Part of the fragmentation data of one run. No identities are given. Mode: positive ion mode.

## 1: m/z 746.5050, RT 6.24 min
[158.960 : 11, 277.183 : 12, 289.083 : 11, 369.114 : 23, 378.240 : 22, 419.226 : 21, 513.005 : 14, 521.782 : 29, 535.639 : 15, 550.332 : 12, 569.180 : 13, 584.923 : 12, 618.866 : 22, 624.358 : 15, 644.374 : 14, 647.911 : 21, 665.461 : 12, 701.480 : 11, 704.353 : 16, 740.187 : 12, 741.154 : 15, 746.510 : 999]

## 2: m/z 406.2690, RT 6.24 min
[69.037 : 410, 91.057 : 602, 117.072 : 525, 148.084 : 410, 153.067 : 999, 164.049 : 500, 169.103 : 500, 209.165 : 346, 210.178 : 576, 243.076 : 832, 257.118 : 487, 259.022 : 371, 262.852 : 461, 276.727 : 359, 305.200 : 384, 305.217 : 346, 307.164 : 421, 347.201 : 461, 366.193 : 564, 389.228 : 948, 389.245 : 384, 389.276 : 410]

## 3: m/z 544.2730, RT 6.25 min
[247.119 : 375, 263.112 : 511, 268.214 : 987, 275.210 : 341, 320.187 : 999, 329.754 : 329, 338.721 : 329, 353.783 : 341, 361.186 : 329, 367.284 : 465, 400.068 : 454, 423.818 : 341, 424.329 : 375, 428.179 : 341, 458.342 : 375, 468.061 : 431, 471.366 : 341, 507.366 : 522, 508.910 : 408, 521.367 : 431, 525.280 : 397, 527.603 : 375]

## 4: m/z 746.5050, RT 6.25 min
[315.957 : 31, 336.240 : 16, 404.354 : 17, 431.243 : 15, 520.809 : 29, 589.893 : 13, 590.432 : 19, 591.032 : 13, 616.845 : 13, 643.842 : 26, 661.954 : 18, 676.156 : 16, 685.301 : 32, 688.482 : 15, 689.266 : 16, 697.896 : 37, 717.538 : 51, 731.560 : 21, 732.607 : 16, 738.237 : 20, 738.379 : 15, 746.514 : 999]

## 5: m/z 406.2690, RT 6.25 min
[100.114 : 581, 123.079 : 508, 157.089 : 563, 167.115 : 854, 237.108 : 745, 249.117 : 563, 275.176 : 980, 275.983 : 545, 276.723 : 708, 295.245 : 854, 301.155 : 599, 305.187 : 490, 314.695 : 599, 324.216 : 618, 346.206 : 581, 349.093 : 708, 363.172 : 508, 371.178 : 563, 371.287 : 999, 386.778 : 836, 389.172 : 471, 393.195 : 490]

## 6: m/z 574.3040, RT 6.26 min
[114.091 : 529, 124.094 : 485, 177.124 : 837, 182.091 : 735, 182.117 : 441, 207.064 : 485, 228.164 : 999, 270.169 : 646, 296.237 : 397, 309.190 : 426, 320.141 : 426, 320.207 : 397, 330.255 : 456, 398.232 : 426, 410.238 : 426, 431.173 : 470, 445.004 : 397, 469.748 : 573, 474.844 : 397, 497.501 : 470, 511.386 : 411, 519.868 : 676]

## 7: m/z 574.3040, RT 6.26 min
[81.074 : 423, 100.081 : 384, 133.102 : 413, 257.205 : 519, 281.046 : 384, 318.838 : 432, 319.861 : 346, 324.277 : 797, 338.715 : 413, 368.283 : 461, 466.364 : 442, 483.371 : 663, 552.435 : 384, 568.846 : 999]

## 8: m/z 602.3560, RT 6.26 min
[99.041 : 490, 99.047 : 999, 133.083 : 425, 133.091 : 296, 151.106 : 365, 161.080 : 246, 196.141 : 221, 205.107 : 173, 259.156 : 165, 293.167 : 257, 359.803 : 337, 390.837 : 257, 478.910 : 353, 479.909 : 285, 480.902 : 233, 531.902 : 237, 564.756 : 189, 574.310 : 221, 575.322 : 253, 585.352 : 317, 594.966 : 185, 602.361 : 333]

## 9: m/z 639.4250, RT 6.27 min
[107.968 : 356, 210.154 : 500, 224.126 : 528, 307.144 : 344, 313.172 : 321, 333.181 : 379, 335.190 : 517, 362.305 : 402, 391.233 : 425, 470.126 : 493, 558.359 : 321, 563.935 : 402, 569.259 : 321, 579.105 : 402, 582.927 : 562, 593.307 : 999, 593.803 : 677, 594.426 : 448, 609.321 : 344, 614.292 : 448, 621.153 : 379, 630.460 : 390]

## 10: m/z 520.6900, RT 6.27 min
[105.065 : 279, 114.091 : 999, 128.070 : 271, 182.159 : 279, 196.176 : 627, 266.222 : 310, 292.195 : 325, 310.259 : 403, 361.813 : 263, 378.200 : 287, 398.309 : 736, 409.847 : 387, 416.966 : 558, 416.987 : 434, 436.320 : 356, 447.147 : 310, 455.334 : 449, 455.885 : 271, 463.798 : 410, 471.356 : 333, 503.283 : 263, 511.832 : 341]

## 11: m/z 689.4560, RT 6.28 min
[175.151 : 35, 215.142 : 29, 277.039 : 26, 314.172 : 46, 371.165 : 37, 451.294 : 70, 460.183 : 32, 464.237 : 28, 478.369 : 52, 501.017 : 27, 506.555 : 54, 575.363 : 30, 582.318 : 38, 582.828 : 29, 591.218 : 46, 605.030 : 39, 610.618 : 36, 619.716 : 28, 632.472 : 37, 671.242 : 71, 675.433 : 32, 689.464 : 999]

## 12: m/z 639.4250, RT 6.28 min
[89.055 : 257, 140.073 : 438, 226.120 : 390, 230.135 : 466, 309.196 : 267, 413.111 : 438, 470.325 : 333, 526.522 : 400, 528.024 : 390, 573.434 : 257, 582.301 : 267, 587.892 : 276, 595.121 : 343, 598.315 : 247, 609.370 : 324, 621.935 : 419, 622.307 : 409, 622.524 : 304, 622.972 : 380, 630.642 : 999, 634.644 : 247, 636.227 : 304]

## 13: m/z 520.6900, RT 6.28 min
[97.036 : 357, 114.092 : 414, 114.101 : 235, 133.076 : 243, 192.134 : 285, 196.169 : 350, 209.164 : 271, 213.202 : 357, 245.190 : 342, 284.098 : 364, 325.266 : 471, 329.918 : 521, 333.288 : 392, 367.962 : 264, 385.293 : 228, 393.129 : 699, 399.131 : 235, 431.000 : 235, 454.345 : 999, 471.350 : 307, 506.851 : 250, 514.724 : 271]

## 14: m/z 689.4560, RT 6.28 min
[133.082 : 205, 139.076 : 205, 161.067 : 222, 173.051 : 205, 232.150 : 213, 259.158 : 341, 295.133 : 239, 301.121 : 205, 305.151 : 248, 326.159 : 273, 368.710 : 888, 390.244 : 265, 442.245 : 231, 473.115 : 205, 538.593 : 256, 560.204 : 205, 586.764 : 350, 606.910 : 231, 607.075 : 999, 607.239 : 256, 642.628 : 222, 684.121 : 307]

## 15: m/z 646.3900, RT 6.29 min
[99.044 : 794, 117.059 : 348, 133.085 : 981, 134.086 : 428, 143.106 : 785, 177.108 : 406, 205.111 : 410, 205.121 : 383, 206.126 : 464, 331.753 : 491, 348.132 : 357, 391.230 : 401, 484.359 : 419, 513.219 : 357, 548.349 : 446, 564.964 : 491, 605.969 : 375, 628.972 : 927, 629.374 : 999, 630.394 : 375, 637.961 : 357, 646.398 : 960]

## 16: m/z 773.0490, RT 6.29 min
[99.087 : 17, 301.065 : 19, 379.154 : 15, 481.236 : 14, 501.320 : 14, 545.343 : 19, 560.858 : 16, 572.829 : 13, 577.323 : 19, 581.611 : 13, 594.429 : 15, 635.812 : 15, 651.438 : 23, 692.007 : 18, 701.424 : 14, 723.488 : 17, 739.411 : 15, 754.491 : 16, 759.168 : 51, 763.079 : 14, 763.950 : 15, 773.059 : 999]

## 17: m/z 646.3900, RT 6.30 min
[97.060 : 235, 99.040 : 311, 113.102 : 249, 117.055 : 235, 133.084 : 760, 146.095 : 615, 347.196 : 297, 347.217 : 912, 410.313 : 373, 435.260 : 525, 468.307 : 304, 522.383 : 283, 548.234 : 338, 571.134 : 283, 587.384 : 442, 601.237 : 304, 610.126 : 297, 612.345 : 304, 629.373 : 999, 629.400 : 483, 630.406 : 656, 638.461 : 283]

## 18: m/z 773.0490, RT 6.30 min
[209.121 : 32, 298.120 : 29, 298.203 : 21, 423.229 : 19, 442.778 : 19, 452.693 : 16, 504.123 : 22, 509.268 : 21, 531.335 : 27, 594.992 : 21, 597.067 : 23, 644.511 : 18, 666.691 : 18, 675.638 : 25, 695.375 : 23, 716.726 : 18, 737.230 : 17, 741.099 : 34, 764.772 : 23, 765.499 : 18, 767.947 : 18, 773.053 : 999]

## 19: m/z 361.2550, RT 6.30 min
[107.093 : 30, 126.975 : 21, 137.069 : 25, 151.122 : 37, 161.067 : 32, 179.114 : 146, 179.123 : 174, 197.129 : 352, 254.174 : 22, 261.199 : 119, 279.208 : 999, 280.209 : 92, 321.171 : 24]

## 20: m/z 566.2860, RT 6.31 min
[114.098 : 815, 116.115 : 769, 149.027 : 356, 223.098 : 333, 227.187 : 999, 239.139 : 632, 257.139 : 379, 272.238 : 391, 308.270 : 391, 369.024 : 333, 378.937 : 391, 385.118 : 402, 397.204 : 528, 443.975 : 494, 449.315 : 551, 452.077 : 448, 482.261 : 471, 489.299 : 425, 521.595 : 333, 556.098 : 436, 558.368 : 333, 558.764 : 402]

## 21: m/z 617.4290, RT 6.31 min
[119.072 : 411, 184.080 : 576, 228.158 : 353, 255.189 : 411, 268.073 : 529, 274.062 : 353, 280.891 : 611, 382.273 : 541, 431.830 : 388, 437.829 : 376, 454.336 : 494, 472.363 : 388, 482.817 : 400, 489.381 : 705, 501.772 : 999, 517.380 : 494, 531.101 : 376, 535.021 : 411, 576.400 : 423, 577.369 : 517, 599.345 : 423, 608.759 : 822]

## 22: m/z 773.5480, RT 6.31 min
[85.067 : 325, 345.189 : 350, 374.906 : 999, 408.362 : 649, 420.213 : 311, 548.043 : 389, 558.362 : 389, 582.149 : 273, 589.360 : 493, 615.242 : 454, 642.143 : 376, 651.130 : 286, 660.476 : 402, 681.156 : 493, 693.870 : 480, 731.008 : 649, 734.496 : 402, 739.439 : 714, 745.471 : 454, 752.920 : 286, 756.294 : 298, 759.911 : 286]

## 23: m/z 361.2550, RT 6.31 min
[151.128 : 36, 179.119 : 316, 197.128 : 255, 261.192 : 63, 261.205 : 23, 262.194 : 20, 279.207 : 999, 280.199 : 47, 280.214 : 74, 321.166 : 25]

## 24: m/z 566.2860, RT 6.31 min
[109.102 : 350, 121.102 : 437, 180.993 : 387, 201.074 : 400, 223.097 : 412, 276.729 : 849, 327.224 : 362, 328.141 : 412, 329.139 : 799, 358.681 : 375, 359.676 : 424, 383.150 : 350, 417.338 : 337, 457.358 : 787, 466.850 : 375, 496.114 : 337, 502.901 : 449, 510.357 : 512, 518.288 : 999, 521.242 : 362, 523.383 : 424, 525.389 : 412]

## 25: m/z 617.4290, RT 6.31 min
[97.033 : 486, 304.201 : 500, 360.009 : 512, 381.162 : 539, 393.197 : 381, 418.353 : 867, 429.008 : 355, 435.119 : 802, 450.354 : 434, 488.975 : 434, 517.971 : 709, 520.364 : 407, 531.745 : 500, 536.723 : 434, 551.929 : 802, 552.394 : 355, 558.355 : 631, 569.941 : 999, 590.089 : 434, 601.925 : 500, 609.470 : 421, 611.932 : 355]

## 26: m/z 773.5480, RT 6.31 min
[113.116 : 15, 133.085 : 35, 226.103 : 28, 304.125 : 17, 393.112 : 15, 397.234 : 22, 407.096 : 16, 497.661 : 19, 521.079 : 20, 586.230 : 18, 587.030 : 15, 634.860 : 15, 666.811 : 28, 682.034 : 21, 684.014 : 15, 692.213 : 18, 712.010 : 17, 738.329 : 16, 739.463 : 25, 753.744 : 15, 767.147 : 16, 773.559 : 999]

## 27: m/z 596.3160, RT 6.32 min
[148.908 : 488, 196.183 : 333, 205.056 : 455, 208.131 : 455, 236.871 : 433, 266.221 : 688, 277.699 : 388, 288.101 : 333, 341.258 : 400, 354.282 : 566, 430.337 : 466, 431.240 : 999, 464.084 : 366, 469.169 : 366, 474.392 : 899, 490.796 : 388, 521.623 : 477, 549.353 : 477, 567.362 : 577, 569.369 : 799, 587.859 : 777, 588.435 : 344]

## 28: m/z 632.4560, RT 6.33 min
[117.056 : 86, 142.111 : 75, 143.100 : 78, 210.156 : 81, 303.091 : 141, 329.145 : 95, 391.174 : 89, 393.319 : 81, 393.341 : 118, 459.281 : 107, 480.791 : 109, 510.401 : 187, 517.353 : 95, 551.024 : 101, 551.167 : 118, 560.293 : 173, 564.359 : 207, 584.389 : 86, 623.389 : 158, 623.875 : 83, 628.413 : 141, 632.447 : 999]

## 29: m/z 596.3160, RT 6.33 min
[133.085 : 379, 245.200 : 462, 253.109 : 305, 269.215 : 351, 294.198 : 305, 304.215 : 361, 323.206 : 296, 341.239 : 416, 359.273 : 416, 379.144 : 361, 405.656 : 684, 408.491 : 453, 432.280 : 694, 440.366 : 546, 454.048 : 407, 462.362 : 333, 510.741 : 370, 521.372 : 768, 523.844 : 324, 579.258 : 342, 585.454 : 333, 588.004 : 999]

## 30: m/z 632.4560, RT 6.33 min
[139.119 : 999, 177.111 : 333, 333.242 : 333, 361.235 : 299, 376.211 : 299, 409.135 : 482, 410.313 : 517, 432.815 : 425, 462.661 : 287, 495.072 : 333, 507.659 : 471, 546.645 : 322, 552.398 : 281, 560.782 : 390, 573.296 : 459, 581.108 : 402, 581.816 : 712, 589.267 : 436, 592.451 : 333, 605.261 : 413, 614.391 : 356, 624.919 : 333]

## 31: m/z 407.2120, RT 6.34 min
[62.988 : 160, 112.113 : 303, 173.024 : 153, 186.138 : 121, 207.100 : 121, 209.172 : 117, 286.181 : 171, 297.148 : 171, 322.216 : 121, 325.146 : 156, 325.211 : 195, 331.183 : 149, 350.208 : 139, 361.237 : 128, 367.211 : 132, 367.222 : 302, 371.229 : 139, 387.004 : 167, 389.224 : 999, 389.243 : 518, 390.238 : 696, 407.206 : 581]

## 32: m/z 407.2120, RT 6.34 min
[159.081 : 111, 171.098 : 111, 187.037 : 182, 197.071 : 107, 197.086 : 107, 245.120 : 118, 279.192 : 122, 329.270 : 111, 331.188 : 187, 331.199 : 101, 331.224 : 107, 334.177 : 193, 337.186 : 288, 349.199 : 478, 367.126 : 103, 367.186 : 114, 367.215 : 537, 371.223 : 565, 389.217 : 168, 389.236 : 999, 390.236 : 600, 391.144 : 114]

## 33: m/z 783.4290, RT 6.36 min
[207.065 : 41, 303.181 : 10, 395.076 : 11, 411.033 : 22, 411.052 : 24, 412.035 : 11, 412.138 : 10, 550.313 : 7, 553.758 : 8, 559.064 : 14, 560.076 : 9, 568.683 : 8, 580.769 : 11, 597.075 : 33, 597.589 : 20, 598.086 : 9, 598.111 : 8, 655.557 : 24, 704.822 : 8, 742.187 : 8, 780.614 : 8, 783.435 : 999]

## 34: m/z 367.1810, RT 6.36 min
[101.118 : 319, 123.085 : 391, 123.129 : 649, 128.074 : 453, 161.138 : 433, 177.092 : 371, 192.078 : 515, 205.087 : 278, 209.087 : 742, 221.117 : 494, 222.128 : 299, 237.153 : 463, 240.097 : 309, 246.010 : 309, 249.113 : 391, 265.140 : 288, 292.145 : 474, 307.161 : 340, 307.189 : 824, 309.172 : 999, 349.202 : 671, 349.237 : 412]

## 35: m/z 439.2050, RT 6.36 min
[114.091 : 182, 166.122 : 190, 183.167 : 186, 193.063 : 187, 232.972 : 313, 243.110 : 246, 301.271 : 152, 306.140 : 152, 307.157 : 165, 336.982 : 190, 337.164 : 216, 353.000 : 999, 354.005 : 165, 357.019 : 830, 357.186 : 174, 358.033 : 190, 379.203 : 275, 403.203 : 203, 410.353 : 207, 411.229 : 246, 411.249 : 161, 421.235 : 483]

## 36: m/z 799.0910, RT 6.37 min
[149.024 : 259, 207.067 : 999, 208.075 : 86, 356.243 : 61, 427.144 : 97, 459.004 : 68, 459.513 : 114, 522.368 : 79, 554.323 : 61, 575.029 : 101, 583.315 : 97, 618.965 : 72, 630.447 : 77, 633.246 : 81, 703.191 : 70, 717.209 : 116, 749.363 : 88, 781.064 : 188, 781.085 : 184, 782.085 : 266, 792.014 : 72, 799.093 : 613]

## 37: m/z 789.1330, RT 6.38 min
[417.055 : 999, 418.063 : 176, 433.131 : 22, 567.271 : 25, 690.856 : 20]

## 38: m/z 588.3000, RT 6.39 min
[182.154 : 479, 229.172 : 424, 264.941 : 411, 296.247 : 561, 296.739 : 370, 337.816 : 370, 375.295 : 493, 425.328 : 424, 437.833 : 438, 444.348 : 370, 455.939 : 835, 481.372 : 999, 491.223 : 685, 539.404 : 726, 543.217 : 452, 549.245 : 479, 553.001 : 726, 556.393 : 411, 565.466 : 602, 571.295 : 520, 579.462 : 493, 584.430 : 383]

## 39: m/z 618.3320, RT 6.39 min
[131.085 : 449, 166.062 : 825, 190.130 : 478, 249.038 : 507, 283.239 : 666, 311.173 : 840, 348.718 : 478, 392.182 : 666, 395.173 : 391, 456.741 : 391, 495.858 : 695, 503.063 : 927, 505.252 : 434, 519.159 : 565, 545.912 : 999, 551.248 : 608, 557.652 : 521, 577.181 : 420, 588.294 : 680, 600.305 : 956, 601.449 : 550, 612.112 : 492]

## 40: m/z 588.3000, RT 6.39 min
[114.092 : 314, 183.154 : 379, 204.149 : 250, 265.224 : 250, 283.157 : 379, 315.758 : 250, 340.118 : 701, 374.275 : 395, 390.823 : 999, 402.013 : 282, 448.760 : 258, 461.295 : 250, 522.379 : 362, 536.901 : 282, 547.061 : 492, 552.745 : 370, 572.635 : 274, 572.881 : 387, 576.313 : 314, 578.850 : 306, 583.412 : 274, 583.446 : 483]

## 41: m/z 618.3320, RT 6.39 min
[101.064 : 359, 114.093 : 326, 133.092 : 460, 151.082 : 483, 161.068 : 393, 234.132 : 550, 289.124 : 348, 318.224 : 505, 351.145 : 337, 357.219 : 617, 404.270 : 382, 413.128 : 359, 455.345 : 359, 526.272 : 999, 529.912 : 685, 562.813 : 348, 575.089 : 696, 588.826 : 348, 598.163 : 393, 604.930 : 337, 608.479 : 337, 613.432 : 483]

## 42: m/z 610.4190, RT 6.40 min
[209.170 : 458, 218.110 : 341, 222.088 : 329, 241.073 : 352, 255.177 : 400, 301.133 : 329, 344.703 : 435, 379.239 : 352, 399.243 : 999, 414.984 : 435, 451.145 : 341, 481.384 : 400, 492.859 : 411, 524.244 : 541, 532.672 : 400, 536.299 : 752, 547.384 : 352, 550.283 : 458, 552.749 : 364, 582.340 : 388, 601.796 : 482, 607.425 : 458]

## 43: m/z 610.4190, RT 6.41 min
[178.053 : 458, 226.194 : 680, 254.109 : 444, 283.244 : 555, 284.198 : 458, 291.060 : 555, 341.253 : 999, 397.920 : 402, 412.052 : 500, 442.749 : 416, 475.328 : 416, 479.966 : 416, 483.426 : 666, 525.860 : 514, 552.031 : 694, 561.613 : 402, 562.736 : 458, 564.890 : 583, 569.193 : 430, 590.344 : 402, 601.434 : 722, 602.454 : 916]

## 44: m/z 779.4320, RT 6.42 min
[201.133 : 19, 206.101 : 14, 227.170 : 15, 229.152 : 14, 341.188 : 15, 399.146 : 17, 405.099 : 17, 451.044 : 15, 474.863 : 16, 544.988 : 17, 551.904 : 19, 583.256 : 22, 587.287 : 18, 618.256 : 15, 622.485 : 18, 671.340 : 15, 705.302 : 106, 722.263 : 17, 733.231 : 15, 733.378 : 24, 762.650 : 14, 779.439 : 999]

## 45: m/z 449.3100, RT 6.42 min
[69.069 : 332, 100.111 : 251, 112.114 : 386, 114.095 : 999, 165.093 : 413, 194.123 : 242, 197.127 : 251, 198.053 : 449, 224.019 : 251, 251.093 : 278, 277.751 : 341, 305.027 : 242, 305.108 : 296, 336.103 : 377, 349.768 : 341, 367.253 : 350, 368.269 : 251, 381.945 : 305, 405.231 : 709, 409.051 : 296, 409.231 : 449, 419.173 : 278]

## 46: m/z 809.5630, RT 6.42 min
[221.116 : 17, 368.124 : 19, 383.198 : 21, 384.781 : 17, 424.306 : 19, 450.800 : 17, 488.951 : 26, 542.095 : 21, 549.484 : 27, 583.161 : 21, 624.445 : 35, 645.018 : 16, 672.812 : 81, 687.707 : 16, 693.530 : 27, 697.471 : 26, 698.397 : 18, 761.551 : 21, 787.464 : 26, 789.057 : 17, 800.602 : 16, 809.567 : 999]

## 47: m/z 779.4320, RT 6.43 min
[238.908 : 16, 323.183 : 15, 558.318 : 18, 567.891 : 16, 585.287 : 16, 600.794 : 17, 623.888 : 15, 647.692 : 29, 656.633 : 16, 667.359 : 14, 680.130 : 14, 707.443 : 14, 708.484 : 21, 711.448 : 14, 731.277 : 17, 739.935 : 15, 757.427 : 17, 761.739 : 27, 762.512 : 16, 763.465 : 21, 772.545 : 20, 779.442 : 999]

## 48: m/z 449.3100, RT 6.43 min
[112.102 : 300, 125.079 : 524, 130.088 : 399, 140.074 : 412, 193.137 : 500, 194.138 : 736, 197.164 : 337, 208.095 : 424, 225.159 : 324, 243.099 : 337, 250.193 : 462, 280.182 : 399, 283.266 : 374, 295.064 : 437, 296.221 : 349, 300.253 : 337, 317.149 : 936, 367.267 : 999, 370.214 : 449, 383.139 : 374, 385.161 : 312, 417.255 : 312]

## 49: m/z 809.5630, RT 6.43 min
[103.074 : 30, 467.209 : 22, 484.213 : 22, 506.346 : 24, 558.365 : 23, 569.183 : 22, 626.391 : 22, 653.367 : 26, 657.089 : 38, 715.211 : 27, 727.998 : 26, 734.872 : 25, 736.969 : 32, 738.712 : 85, 760.864 : 37, 774.262 : 26, 774.877 : 26, 778.062 : 27, 779.974 : 23, 787.874 : 23, 792.522 : 26, 809.565 : 999]

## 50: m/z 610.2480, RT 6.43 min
[158.073 : 300, 169.105 : 366, 256.216 : 555, 334.196 : 311, 347.189 : 488, 370.282 : 366, 372.956 : 333, 415.340 : 388, 449.206 : 322, 460.718 : 411, 480.112 : 411, 496.133 : 333, 511.877 : 810, 514.348 : 333, 544.517 : 999, 549.062 : 422, 551.183 : 322, 564.647 : 311, 567.081 : 433, 589.322 : 422, 591.826 : 300, 592.334 : 544]

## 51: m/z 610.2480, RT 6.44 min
[112.113 : 517, 132.094 : 436, 224.999 : 390, 265.221 : 517, 270.170 : 448, 345.236 : 321, 417.812 : 632, 419.047 : 999, 420.956 : 574, 477.685 : 838, 506.397 : 425, 511.277 : 379, 522.327 : 402, 544.061 : 321, 547.882 : 538, 552.849 : 436, 562.066 : 505, 567.292 : 379, 568.708 : 310, 578.330 : 413, 593.486 : 597, 607.982 : 413]

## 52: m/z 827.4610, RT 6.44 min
[227.140 : 62, 455.932 : 67, 476.949 : 71, 486.732 : 39, 528.285 : 37, 547.276 : 51, 656.995 : 41, 662.320 : 45, 666.159 : 47, 673.363 : 39, 674.413 : 39, 678.411 : 45, 743.960 : 39, 769.100 : 77, 779.345 : 77, 781.087 : 86, 782.345 : 43, 783.387 : 47, 790.015 : 41, 791.282 : 97, 810.392 : 45, 827.470 : 999]

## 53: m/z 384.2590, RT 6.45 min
[114.090 : 45, 149.019 : 68, 151.033 : 40, 171.063 : 32, 183.073 : 55, 185.082 : 34, 200.146 : 54, 211.232 : 62, 224.116 : 55, 228.059 : 35, 270.192 : 40, 296.154 : 37, 302.213 : 999, 303.142 : 46, 303.209 : 68, 303.227 : 109, 309.050 : 40, 309.263 : 49, 321.208 : 38, 325.209 : 73, 339.169 : 41, 349.150 : 34]

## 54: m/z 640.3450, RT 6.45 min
[159.045 : 692, 207.078 : 386, 280.138 : 477, 340.281 : 999, 371.135 : 828, 377.285 : 397, 382.305 : 386, 406.246 : 329, 426.803 : 454, 451.210 : 306, 472.033 : 386, 509.761 : 375, 520.824 : 443, 544.113 : 318, 567.027 : 318, 593.181 : 488, 603.926 : 352, 617.413 : 420, 619.809 : 363, 619.924 : 601, 621.369 : 386, 628.645 : 556]

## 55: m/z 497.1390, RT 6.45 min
[149.023 : 115, 166.121 : 181, 193.045 : 192, 193.061 : 214, 207.059 : 225, 228.163 : 151, 238.111 : 124, 251.097 : 217, 252.096 : 146, 266.232 : 113, 269.068 : 146, 275.133 : 151, 275.207 : 115, 309.094 : 126, 329.227 : 126, 353.317 : 176, 375.041 : 187, 393.208 : 113, 415.207 : 118, 468.282 : 135, 488.248 : 118, 497.140 : 999]

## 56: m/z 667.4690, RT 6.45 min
[99.993 : 362, 107.090 : 391, 115.963 : 507, 181.136 : 376, 325.252 : 362, 327.738 : 811, 376.222 : 623, 387.151 : 608, 412.083 : 376, 412.331 : 434, 427.330 : 420, 432.688 : 898, 496.318 : 594, 507.706 : 420, 538.211 : 883, 554.559 : 434, 608.746 : 753, 620.786 : 652, 650.826 : 999, 651.038 : 405, 657.392 : 391, 659.499 : 463]

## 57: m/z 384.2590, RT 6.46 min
[77.034 : 39, 95.089 : 30, 105.038 : 33, 127.075 : 38, 138.917 : 38, 149.021 : 46, 161.016 : 31, 165.056 : 61, 190.063 : 39, 210.087 : 46, 220.183 : 59, 222.098 : 40, 242.127 : 33, 264.140 : 44, 265.193 : 61, 302.212 : 999, 302.839 : 64, 303.185 : 32, 303.213 : 189, 303.231 : 46, 343.104 : 36, 343.266 : 77]

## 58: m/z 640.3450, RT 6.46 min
[114.100 : 405, 219.064 : 376, 223.135 : 449, 233.070 : 376, 277.179 : 536, 322.232 : 536, 372.238 : 391, 431.269 : 405, 439.081 : 594, 452.748 : 681, 453.838 : 507, 490.387 : 782, 518.360 : 521, 537.209 : 753, 547.054 : 622, 549.369 : 463, 553.369 : 912, 581.106 : 405, 593.706 : 449, 601.361 : 999, 618.293 : 898, 618.748 : 463]

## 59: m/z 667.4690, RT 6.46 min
[159.134 : 120, 228.161 : 136, 241.156 : 186, 241.167 : 171, 258.115 : 186, 288.007 : 151, 324.280 : 182, 332.199 : 120, 411.054 : 101, 412.051 : 124, 457.206 : 116, 469.052 : 140, 556.402 : 132, 556.719 : 105, 562.877 : 97, 571.359 : 151, 608.368 : 140, 621.287 : 124, 628.902 : 105, 630.612 : 97, 631.442 : 109, 667.476 : 999]

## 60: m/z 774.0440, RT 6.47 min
[279.153 : 14, 335.152 : 13, 361.221 : 13, 410.894 : 15, 413.260 : 13, 421.053 : 13, 603.276 : 28, 607.691 : 13, 637.597 : 15, 651.304 : 15, 676.280 : 13, 676.387 : 15, 692.979 : 17, 699.800 : 20, 707.312 : 14, 718.918 : 13, 720.353 : 23, 739.446 : 32, 739.472 : 20, 757.464 : 16, 765.952 : 21, 774.047 : 999]

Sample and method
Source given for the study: cover crops
Preparation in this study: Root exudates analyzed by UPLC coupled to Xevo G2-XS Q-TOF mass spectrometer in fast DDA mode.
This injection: material: root exudate
Data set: CoverCrop RootExudates LCMS/MS DDA
